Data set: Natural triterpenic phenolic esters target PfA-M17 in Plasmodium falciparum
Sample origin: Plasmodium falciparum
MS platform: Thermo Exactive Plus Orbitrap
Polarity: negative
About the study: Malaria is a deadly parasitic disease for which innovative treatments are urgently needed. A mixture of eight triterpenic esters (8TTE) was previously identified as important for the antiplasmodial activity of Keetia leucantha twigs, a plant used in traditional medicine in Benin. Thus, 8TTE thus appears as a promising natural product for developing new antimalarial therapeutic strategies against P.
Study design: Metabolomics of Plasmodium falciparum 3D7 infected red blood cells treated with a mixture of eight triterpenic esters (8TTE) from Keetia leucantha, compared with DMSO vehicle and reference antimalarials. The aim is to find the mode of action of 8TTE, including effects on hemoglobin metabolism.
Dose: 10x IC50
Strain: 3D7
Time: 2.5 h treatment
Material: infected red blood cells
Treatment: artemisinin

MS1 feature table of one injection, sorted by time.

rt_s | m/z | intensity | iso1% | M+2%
1053 | 314.196 | 2.1e6 | 16 | -
1053 | 441.332 | 2.0e6 | - | -
1053 | 510.389 | 1.1e6 | 30 | -
1053 | 437.319 | 6.4e5 | - | -
1053 | 564.435 | 4.4e5 | 39 | -
1053 | 523.336 | 4.0e5 | 34 | -
1055 | 475.276 | 1.8e6 | 24 | -
1055 | 473.321 | 3.6e6 | 25 | 4
1055 | 284.185 | 3.1e6 | 15 | -
1055 | 288.161 | 3.0e6 | 24 | 3
1055 | 436.316 | 2.7e6 | - | -
1055 | 385.269 | 2.6e6 | 21 | -
1055 | 459.305 | 2.5e6 | 22 | 4
1055 | 308.146 | 1.7e6 | 15 | -
1055 | 332.168 | 1.6e6 | - | -
1055 | 424.089 | 1.1e6 | 16 | -
1055 | 316.175 | 9.9e5 | 16 | -
1055 | 525.352 | 9.5e5 | 29 | -
1055 | 400.232 | 9.0e5 | 20 | -
1055 | 511.336 | 7.5e5 | 26 | -
1055 | 386.253 | 7.5e5 | 20 | -
1055 | 483.305 | 7.4e5 | 27 | -
1055 | 331.171 | 6.9e5 | - | -
1055 | 287.165 | 6.4e5 | - | -
1055 | 278.115 | 6.3e5 | - | -
1055 | 402.248 | 6.3e5 | 21 | -
1055 | 302.159 | 6.1e5 | 17 | -
1055 | 413.354 | 5.7e5 | - | -
1055 | 442.335 | 5.6e5 | - | -
1055 | 262.120 | 5.3e5 | - | -
1055 | 302.260 | 4.7e5 | - | -
1055 | 540.363 | 4.7e5 | 31 | -
1055 | 466.326 | 4.4e5 | - | -
1055 | 526.384 | 4.0e5 | 79 | -
1055 | 512.368 | 3.5e5 | 27 | -
1056 | 292.175 | 3.0e6 | 16 | -
1056 | 439.280 | 2.1e6 | 24 | -
1056 | 543.399 | 8.0e5 | 27 | -
1056 | 452.312 | 7.6e5 | 24 | 23
1056 | 522.352 | 6.8e5 | - | -
1056 | 454.326 | 5.7e5 | 25 | -
1056 | 471.341 | 7.1e5 | 30 | -
1057 | 456.342 | 4.7e5 | - | -
1057 | 306.191 | 2.2e6 | 15 | -
1057 | 457.326 | 2.1e6 | 27 | 5
1057 | 289.212 | 4.8e5 | - | -
1057 | 310.237 | 4.2e5 | 23 | -
1057 | 425.300 | 4.1e5 | 26 | -
1058 | 286.165 | 9.8e5 | 13 | -
1058 | 258.170 | 9.3e5 | - | -
1058 | 467.310 | 4.1e5 | 28 | -
1059 | 423.285 | 7.5e5 | 24 | -
1059 | 515.331 | 4.9e5 | 27 | -
1060 | 300.217 | 1.0e6 | 19 | -
1060 | 294.242 | 3.9e5 | 19 | -
1060 | 471.305 | 3.2e6 | 25 | 3
1060 | 545.415 | 6.0e5 | 36 | -
1061 | 507.341 | 2.3e6 | 27 | 4
1061 | 296.258 | 5.1e5 | 18 | -
1063 | 353.279 | 2.3e6 | 22 | -
1063 | 253.155 | 8.1e5 | 14 | -
1063 | 358.258 | 6.3e5 | 18 | -
1063 | 460.290 | 6.1e5 | 25 | -
1063 | 368.242 | 5.3e5 | 21 | -
1063 | 262.180 | 5.2e5 | 18 | -
1063 | 537.352 | 4.8e5 | 30 | -
1064 | 469.363 | 5.2e5 | 28 | -
1064 | 626.436 | 3.8e5 | 40 | -
1064 | 501.316 | 5.6e5 | 22 | -
1064 | 444.295 | 4.8e5 | 27 | -
1064 | 496.326 | 3.9e5 | 26 | -
1065 | 308.126 | 2.4e6 | 16 | 34
1065 | 332.170 | 1.6e6 | 17 | -
1065 | 264.159 | 9.9e5 | 16 | -
1065 | 432.258 | 9.1e5 | 24 | -
1065 | 502.347 | 8.9e5 | 26 | -
1065 | 485.285 | 6.0e5 | 25 | -
1065 | 446.238 | 4.7e5 | 27 | -
1065 | 376.196 | 3.7e5 | - | -
1065 | 360.201 | 3.5e5 | - | -
1065 | 271.154 | 7.7e5 | 21 | -
1065 | 324.180 | 6.3e5 | 19 | -
1065 | 527.295 | 3.5e5 | 31 | -
1067 | 515.295 | 8.4e5 | 32 | -
1067 | 339.300 | 5.0e5 | 22 | -
1068 | 400.232 | 1.2e6 | 23 | -
1069 | 254.139 | 2.1e6 | 14 | -
1069 | 282.206 | 1.6e6 | 18 | -
1069 | 408.274 | 8.6e5 | 25 | -
1069 | 340.247 | 7.6e5 | 21 | -
1069 | 374.253 | 5.1e5 | 24 | -
1069 | 356.243 | 1.5e6 | 20 | -
1070 | 411.321 | 1.2e6 | 25 | -
1070 | 268.154 | 1.2e6 | 16 | -
1070 | 342.263 | 4.8e5 | - | -
1071 | 360.237 | 1.9e6 | 19 | -
1071 | 270.206 | 1.6e6 | 16 | -
1071 | 282.242 | 1.5e6 | 20 | 8
1071 | 459.306 | 8.8e5 | 25 | -
1071 | 283.238 | 7.1e5 | 17 | -
